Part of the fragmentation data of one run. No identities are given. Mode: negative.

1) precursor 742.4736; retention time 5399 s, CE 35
277.289/12, 412.326/11, 413.299/3, 505.330/100, 506.265/36, 724.424/5

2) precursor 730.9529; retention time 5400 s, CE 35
219.103/14, 281.054/52, 318.860/37, 331.144/42, 367.039/13, 381.164/28, 450.486/15, 478.724/22, 481.280/21, 500.918/28, 505.922/19, 513.402/13, 531.066/29, 580.833/16, 600.369/18, 644.074/24, 657.158/14, 671.158/17, 678.184/14, 684.609/30, 686.523/52, 687.474/26, 690.932/16, 694.245/13, 709.947/32, 710.923/16, 712.682/43, 713.449/100

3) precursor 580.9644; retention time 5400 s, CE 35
263.108/16, 269.163/20, 281.061/49, 319.054/15, 331.055/45, 381.094/56, 435.166/10, 449.373/13, 453.093/15, 466.398/11, 467.555/17, 492.832/13, 501.291/28, 504.811/11, 506.694/13, 511.046/13, 511.877/19, 518.868/15, 520.225/22, 521.573/30, 535.208/13, 536.585/67, 537.705/32, 545.487/43, 551.640/20, 562.545/55, 563.435/100, 571.664/31

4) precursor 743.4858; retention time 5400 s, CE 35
256.245/4, 277.299/7, 278.727/6, 280.159/4, 281.252/4, 507.302/15, 508.274/40, 509.356/30, 680.981/100, 700.818/7

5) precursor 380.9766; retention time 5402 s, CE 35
119.025/42, 122.944/8, 168.962/48, 213.059/5, 231.026/32, 231.974/8, 245.157/8, 263.243/4, 265.204/5, 266.950/10, 269.026/12, 287.302/6, 290.767/5, 309.095/16, 316.333/10, 318.133/6, 319.270/24, 333.214/11, 334.763/17, 336.805/19, 338.388/12, 345.883/7, 351.140/6, 352.668/9, 361.225/12, 362.285/38, 363.245/100, 364.014/16

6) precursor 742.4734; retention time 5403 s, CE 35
277.250/11, 278.328/4, 412.124/8, 505.288/100, 506.315/39

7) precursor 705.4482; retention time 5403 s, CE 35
275.288/10, 277.210/100, 340.382/10, 375.010/6, 395.320/7, 445.284/6, 483.212/6, 501.410/6, 582.878/11, 602.891/8, 620.524/13, 637.202/6, 642.863/6, 643.845/9, 645.024/8, 654.319/9, 658.153/11, 659.090/19, 660.636/11, 661.648/9, 668.629/8, 669.287/15, 673.523/11, 685.728/11, 686.894/34, 687.546/30, 688.479/15, 696.089/12

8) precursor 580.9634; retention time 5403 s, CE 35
168.941/7, 218.979/24, 221.932/12, 256.891/10, 269.145/8, 280.924/12, 319.141/9, 331.183/32, 373.211/10, 381.090/30, 391.198/12, 445.237/7, 467.724/9, 477.673/19, 481.652/8, 485.204/10, 493.566/12, 506.509/12, 513.177/11, 519.443/31, 521.536/33, 534.322/21, 535.567/57, 536.548/43, 537.418/57, 544.538/19, 562.587/37, 563.392/100

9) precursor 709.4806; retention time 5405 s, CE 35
279.189/100, 280.332/31, 447.208/11, 448.290/5, 692.258/5

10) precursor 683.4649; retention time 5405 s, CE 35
277.290/100, 279.276/33, 371.351/4, 385.256/4, 420.997/4, 423.345/15, 427.494/3, 437.092/3, 445.420/5, 446.312/4, 453.548/4, 501.737/4, 562.872/4, 576.712/3, 603.169/3, 637.422/13, 641.612/4, 665.317/29

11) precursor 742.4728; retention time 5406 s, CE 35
277.259/11, 412.218/14, 505.236/100, 506.346/42

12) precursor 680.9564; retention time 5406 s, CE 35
218.988/22, 271.308/14, 278.217/20, 279.343/16, 281.073/68, 331.077/46, 369.226/52, 381.102/31, 393.352/12, 396.255/32, 406.309/13, 411.377/46, 430.964/91, 445.497/16, 519.225/14, 544.220/17, 555.398/14, 580.011/16, 596.197/20, 606.024/16, 615.123/19, 621.193/42, 634.155/36, 637.578/30, 641.073/15, 644.530/43, 662.652/100, 663.563/74

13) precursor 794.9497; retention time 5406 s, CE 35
731.038/100, 748.650/24, 760.623/3, 774.852/7

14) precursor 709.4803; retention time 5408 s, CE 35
279.282/100, 280.273/32, 447.300/12, 448.311/7

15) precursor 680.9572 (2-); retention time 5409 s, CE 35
281.220/51, 313.385/13, 330.974/39, 368.940/30, 380.759/18, 407.260/24, 419.131/18, 489.189/13, 530.998/16, 549.295/17, 559.998/21, 600.429/18, 601.249/47, 612.553/34, 619.191/18, 620.576/19, 622.440/13, 636.427/45, 642.432/31, 644.699/17, 645.442/48, 647.546/23, 649.180/18, 652.909/15, 660.006/34, 661.018/43, 662.369/85, 663.513/100

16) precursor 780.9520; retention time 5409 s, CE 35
235.115/22, 281.176/17, 331.083/15, 349.177/10, 351.185/32, 365.440/15, 381.213/29, 414.316/27, 424.340/18, 478.097/12, 598.859/32, 604.592/25, 607.326/23, 636.912/10, 648.707/24, 652.787/21, 674.164/15, 709.381/22, 712.578/15, 718.947/43, 721.464/43, 728.456/15, 737.555/50, 744.282/14, 761.206/30, 762.643/100, 763.507/84, 764.716/23

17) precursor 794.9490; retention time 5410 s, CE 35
538.419/4, 730.934/100, 748.656/21, 750.439/3, 774.906/5

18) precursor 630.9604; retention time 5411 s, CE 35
185.096/10, 252.162/13, 279.257/15, 280.913/53, 285.053/7, 301.277/7, 330.831/44, 369.166/34, 381.147/25, 431.202/31, 437.770/16, 480.974/17, 530.530/23, 541.732/16, 543.527/12, 571.607/18, 581.457/18, 584.139/34, 585.096/14, 586.452/8, 587.255/20, 594.282/47, 598.207/24, 602.690/17, 603.928/15, 612.400/100, 613.165/46, 615.052/38

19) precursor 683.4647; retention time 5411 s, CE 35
255.162/38, 277.304/100, 279.314/31, 281.068/5, 312.820/4, 367.148/6, 421.255/3, 423.359/15, 437.537/3, 471.568/3, 571.096/4, 607.021/4, 611.416/9, 622.428/4, 623.378/4, 636.941/6, 639.036/4, 645.832/8, 646.814/3, 662.665/10, 665.020/11, 666.528/4

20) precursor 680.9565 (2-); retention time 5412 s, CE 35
219.021/37, 279.484/43, 280.887/69, 331.224/21, 369.313/13, 379.116/15, 380.906/43, 428.755/17, 431.254/16, 480.990/14, 481.789/21, 490.698/13, 494.670/16, 516.370/13, 533.371/21, 542.041/32, 578.498/16, 582.864/20, 601.225/19, 613.488/24, 623.218/14, 634.385/51, 636.454/57, 642.239/13, 644.230/62, 646.669/35, 661.695/31, 662.426/100

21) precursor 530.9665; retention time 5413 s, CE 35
242.141/15, 243.080/15, 281.077/100, 297.326/25, 331.018/70, 354.187/21, 359.440/18, 366.393/20, 381.241/22, 391.289/17, 411.201/17, 433.975/18, 435.321/16, 441.227/20, 444.488/29, 468.443/20, 470.260/15, 471.510/25, 485.525/17, 487.355/36, 494.308/32, 496.679/25, 502.451/15, 511.052/26, 512.228/74, 513.343/27, 515.626/41, 521.722/17

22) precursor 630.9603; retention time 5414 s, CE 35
269.071/19, 272.303/14, 281.059/50, 282.018/17, 318.920/22, 331.220/100, 368.888/21, 381.079/78, 430.964/35, 443.259/19, 458.490/24, 481.149/29, 489.261/22, 541.594/13, 543.435/31, 562.849/19, 565.256/16, 568.136/13, 569.253/20, 579.351/19, 584.189/27, 585.191/60, 587.340/36, 592.325/21, 595.515/23, 612.211/28, 613.237/48, 616.905/13

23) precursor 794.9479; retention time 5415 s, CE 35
721.245/3, 730.950/100, 748.514/27, 774.939/6, 776.919/4

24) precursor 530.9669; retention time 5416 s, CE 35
218.916/18, 241.295/17, 247.167/14, 260.124/13, 272.265/24, 280.965/73, 327.370/13, 331.077/83, 353.272/17, 355.266/16, 434.459/32, 439.327/33, 442.253/19, 467.261/24, 468.337/17, 469.761/33, 473.258/18, 476.923/20, 480.223/27, 482.723/78, 486.308/29, 487.448/97, 491.824/17, 494.052/44, 495.346/18, 511.274/39, 512.293/55, 513.453/100

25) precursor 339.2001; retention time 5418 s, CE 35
170.088/5, 182.978/100, 183.995/10, 196.976/7, 198.070/7, 277.258/3, 295.245/12, 321.232/22, 323.257/3, 339.198/60

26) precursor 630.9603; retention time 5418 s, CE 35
219.001/32, 227.008/36, 269.101/60, 281.008/71, 318.914/49, 331.051/57, 369.117/79, 381.195/87, 386.286/27, 398.914/33, 430.973/32, 480.989/70, 522.465/24, 536.211/27, 557.865/37, 563.085/51, 570.511/32, 571.565/100, 573.352/23, 584.149/51, 586.112/96, 588.388/27, 594.306/27, 595.290/26, 597.822/38, 602.756/51, 612.228/73, 613.641/66

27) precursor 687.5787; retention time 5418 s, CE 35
236.995/4, 281.323/5, 455.281/4, 598.785/3, 603.179/4, 627.634/4, 640.980/5, 641.694/100, 651.239/6, 667.025/6, 669.328/13

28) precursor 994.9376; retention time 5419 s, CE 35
514.564/5, 554.541/4, 579.428/4, 581.056/5, 668.592/4, 691.706/14, 698.506/5, 863.455/12, 892.920/8, 927.621/10, 930.974/100, 932.855/5, 933.495/6, 950.240/14, 951.078/15, 967.064/15, 974.870/32, 976.684/12, 977.554/7, 990.635/10

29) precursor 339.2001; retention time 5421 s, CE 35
170.074/3, 183.019/100, 184.102/9, 197.220/3, 197.978/9, 239.058/7, 277.253/4, 295.210/16, 321.211/29, 323.347/6

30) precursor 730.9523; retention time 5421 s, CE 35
269.007/15, 281.090/42, 291.205/13, 301.283/24, 319.020/18, 331.137/31, 369.167/29, 381.025/19, 419.195/28, 426.409/15, 428.312/20, 431.007/28, 442.815/28, 477.295/18, 486.507/16, 563.495/22, 570.874/13, 605.984/11, 643.311/16, 661.983/20, 670.506/13, 684.305/100, 685.066/15, 686.855/20, 688.449/12, 694.388/14, 711.038/31, 712.752/60

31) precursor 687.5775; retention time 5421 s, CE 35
281.147/3, 405.394/4, 625.983/4, 627.290/10, 641.701/100, 643.232/9, 643.977/5, 666.612/5, 668.766/9, 670.251/5, 672.363/3

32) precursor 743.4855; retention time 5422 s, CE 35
279.194/4, 280.303/6, 412.745/3, 413.371/3, 507.372/30, 508.334/30, 509.421/33, 681.045/100, 700.829/6, 724.712/3, 727.481/6

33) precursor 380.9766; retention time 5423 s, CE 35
118.843/11, 168.965/30, 180.942/9, 213.270/6, 231.005/22, 241.908/4, 247.246/9, 253.311/5, 271.298/8, 276.902/5, 280.114/7, 287.317/6, 297.695/6, 307.375/7, 309.357/4, 310.961/11, 313.133/7, 320.833/5, 322.986/5, 333.259/15, 337.063/100, 338.221/9, 345.269/19, 349.912/6, 351.309/4, 353.167/6, 361.345/4, 363.347/95

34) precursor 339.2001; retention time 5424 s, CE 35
170.009/4, 183.052/100, 184.030/8, 198.014/8, 239.271/4, 275.331/4, 295.322/9, 321.348/23

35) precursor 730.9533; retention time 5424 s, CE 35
255.198/32, 282.220/19, 326.995/15, 331.041/24, 380.865/100, 430.740/16, 458.467/18, 461.228/15, 465.668/11, 469.158/12, 477.187/17, 481.261/19, 526.286/21, 531.087/20, 532.746/24, 581.280/13, 627.595/27, 632.647/13, 651.685/23, 662.041/24, 663.385/16, 670.366/13, 684.301/10, 685.538/14, 687.200/28, 698.555/25, 712.592/52, 714.493/24

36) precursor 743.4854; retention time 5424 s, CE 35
279.208/6, 280.223/4, 281.323/6, 413.745/4, 507.180/19, 508.309/51, 509.340/33, 559.465/6, 680.887/100, 681.562/3, 699.179/3, 724.827/3, 726.959/4, 727.727/7, 729.856/4

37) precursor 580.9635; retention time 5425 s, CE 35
281.073/12, 331.199/46, 351.348/10, 380.983/44, 382.734/10, 386.398/8, 440.497/12, 446.534/9, 476.299/8, 477.749/9, 478.727/20, 485.213/10, 491.339/13, 503.800/11, 512.400/19, 518.658/11, 519.559/12, 521.434/10, 534.385/25, 535.359/16, 536.527/36, 537.254/10, 541.313/17, 544.277/9, 545.221/21, 562.524/100, 563.541/62, 564.989/9

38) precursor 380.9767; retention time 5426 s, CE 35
118.982/31, 164.908/4, 168.880/16, 176.939/5, 193.107/5, 228.200/4, 230.997/10, 239.055/5, 253.221/7, 276.842/5, 295.219/9, 296.256/6, 301.240/8, 307.261/4, 309.881/5, 312.743/12, 319.349/21, 323.344/16, 335.376/11, 337.302/75, 338.232/8, 341.124/7, 345.120/12, 354.225/7, 361.031/5, 362.279/64, 363.341/100, 365.121/17

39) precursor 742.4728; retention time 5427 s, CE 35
277.200/13, 278.316/3, 412.270/9, 505.295/100, 506.225/51, 724.468/4

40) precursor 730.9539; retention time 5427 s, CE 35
269.007/93, 278.185/31, 282.105/16, 331.072/90, 381.047/100, 397.357/20, 418.832/18, 431.054/36, 466.475/21, 495.499/19, 500.095/15, 520.804/26, 530.981/83, 581.695/23, 591.379/61, 603.525/21, 625.038/25, 626.150/18, 637.263/18, 664.827/43, 667.601/22, 671.259/51, 684.718/14, 686.542/45, 697.620/37, 699.647/47, 708.687/19, 712.592/61

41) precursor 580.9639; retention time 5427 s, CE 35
166.962/24, 281.060/39, 315.381/19, 331.063/60, 381.049/69, 410.868/19, 430.903/20, 464.724/47, 476.369/24, 491.152/29, 493.357/25, 495.490/22, 512.423/53, 518.578/35, 519.603/25, 521.591/40, 522.752/31, 531.277/27, 536.240/96, 537.335/90, 543.557/20, 545.376/54, 546.494/56, 550.255/20, 553.373/25, 561.230/35, 562.578/86, 563.451/100

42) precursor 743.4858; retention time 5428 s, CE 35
279.299/4, 413.416/5, 507.245/14, 508.278/23, 509.262/34, 681.068/100, 701.034/5

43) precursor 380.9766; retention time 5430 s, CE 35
118.921/17, 121.017/7, 122.957/11, 168.903/21, 213.085/9, 228.246/10, 230.966/16, 251.243/9, 253.855/23, 263.122/8, 275.186/13, 281.109/10, 283.324/8, 286.092/8, 295.153/14, 302.830/10, 306.358/10, 312.931/7, 321.287/20, 323.082/16, 333.316/9, 336.363/42, 337.337/95, 351.333/10, 362.329/51, 363.275/100, 363.970/11, 365.668/9

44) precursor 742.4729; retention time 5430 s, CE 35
277.230/11, 412.343/11, 505.306/100, 506.421/33, 724.107/4

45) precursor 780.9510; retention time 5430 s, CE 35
219.026/5, 269.155/30, 281.785/12, 301.061/7, 381.197/6, 419.135/9, 450.153/12, 451.175/5, 458.297/7, 507.407/6, 508.448/5, 524.222/10, 544.894/5, 579.310/7, 581.016/7, 589.608/11, 610.228/6, 620.719/14, 634.769/7, 641.580/7, 642.920/5, 659.942/10, 711.967/5, 718.681/12, 736.372/7, 742.437/13, 761.162/20, 762.308/100

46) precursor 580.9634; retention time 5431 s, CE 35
280.997/56, 327.224/9, 331.220/29, 352.265/10, 369.169/12, 375.208/9, 381.061/13, 397.321/19, 409.215/18, 423.234/11, 439.501/11, 460.044/11, 466.688/26, 505.716/10, 518.491/39, 520.969/16, 522.501/17, 534.378/33, 536.380/16, 537.532/100, 542.288/18, 544.335/21, 547.484/12, 551.199/10, 556.994/16, 561.218/21, 562.534/58, 563.389/93

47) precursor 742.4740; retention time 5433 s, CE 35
412.243/13, 413.213/3, 505.293/100, 506.346/32

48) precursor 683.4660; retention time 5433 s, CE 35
253.149/18, 277.256/100, 279.277/39, 384.655/3, 423.387/22, 439.211/5, 537.454/4, 539.826/5, 594.905/4, 608.929/3, 611.567/3, 622.375/7, 623.589/6, 639.119/9, 647.403/4, 663.235/8, 664.981/17, 665.770/9, 679.860/4, 680.957/4

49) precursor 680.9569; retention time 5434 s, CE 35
219.063/27, 250.888/21, 279.296/40, 280.990/37, 331.026/19, 407.144/29, 419.156/38, 431.104/74, 524.626/23, 534.174/21, 537.033/21, 551.080/22, 591.178/29, 608.736/21, 609.657/34, 612.318/37, 621.502/46, 622.530/24, 634.430/62, 636.219/58, 637.471/52, 644.325/48, 645.475/34, 661.018/24, 662.077/100, 662.691/28, 663.646/49, 674.550/22

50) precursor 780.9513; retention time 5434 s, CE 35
269.012/10, 281.093/10, 319.043/18, 331.052/17, 376.189/5, 378.240/6, 381.031/40, 419.342/7, 430.920/7, 481.947/5, 505.236/8, 519.128/5, 531.030/8, 581.038/31, 593.841/12, 632.609/6, 640.172/9, 644.889/29, 667.271/13, 719.636/6, 721.201/9, 736.419/13, 737.424/6, 744.427/8, 754.174/6, 761.101/11, 762.569/100, 765.535/5

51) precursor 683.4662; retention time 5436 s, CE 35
253.236/12, 255.305/44, 275.236/4, 277.189/100, 279.318/35, 337.204/3, 405.106/3, 421.107/4, 423.220/20, 453.375/5, 455.121/5, 509.602/4, 527.161/7, 579.716/6, 604.695/7, 621.370/4, 623.360/3, 637.121/10, 639.633/12, 645.807/4, 647.195/5, 651.031/5, 662.859/6, 664.930/18, 665.582/16, 669.243/3

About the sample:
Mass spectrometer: LTQ-FT (Thermo Fisher Scientific)
Sample: a blank or control run
Title: LC-MS analysis of parsley
Accession: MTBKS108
